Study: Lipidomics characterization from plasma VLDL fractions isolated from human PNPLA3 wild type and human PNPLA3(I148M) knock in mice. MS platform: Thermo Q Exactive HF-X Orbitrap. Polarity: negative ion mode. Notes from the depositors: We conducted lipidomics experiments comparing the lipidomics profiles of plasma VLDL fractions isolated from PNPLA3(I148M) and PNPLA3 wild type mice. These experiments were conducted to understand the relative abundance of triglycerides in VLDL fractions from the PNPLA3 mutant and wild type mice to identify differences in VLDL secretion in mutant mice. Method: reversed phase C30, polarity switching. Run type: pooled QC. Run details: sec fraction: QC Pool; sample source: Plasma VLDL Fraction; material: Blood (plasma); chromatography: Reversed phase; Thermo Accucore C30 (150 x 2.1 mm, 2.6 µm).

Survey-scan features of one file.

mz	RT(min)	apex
225.897	0.04	2.9e5
224.909	0.09	7.9e4
325.184	0.40	7.6e4
248.954	0.45	2.5e5
209.926	0.46	2.1e5
232.932	0.46	1.9e5
426.968	0.46	1.7e5
210.884	0.46	1.7e5
212.882	0.46	1.2e5
371.901	0.46	6.5e4
224.907	0.48	1.0e5
249.010	0.70	7.4e4
466.945	0.72	6.3e4
562.874	0.73	1.3e5
248.905	0.75	2.9e5
560.876	0.75	2.7e5
248.997	0.76	1.3e5
536.929	0.76	6.2e4
618.867	0.78	6.7e4
224.901	0.79	9.8e4
369.878	0.82	8.7e4
378.933	0.84	8.5e4
249.006	0.85	2.1e5
314.909	0.91	2.3e5
339.904	0.91	8.1e4
312.043	0.91	6.4e4
224.896	0.99	1.5e5
301.526	0.99	6.4e4
262.990	0.99	6.3e4
231.917	1.00	1.6e5
269.844	1.00	1.5e5
225.897	1.00	1.5e5
213.873	1.00	1.4e5
268.801	1.00	1.4e5
210.834	1.00	1.4e5
212.910	1.00	9.5e4
239.067	1.00	6.9e4
460.893	1.00	6.2e4
349.945	1.02	2.8e5
316.949	1.02	2.4e5
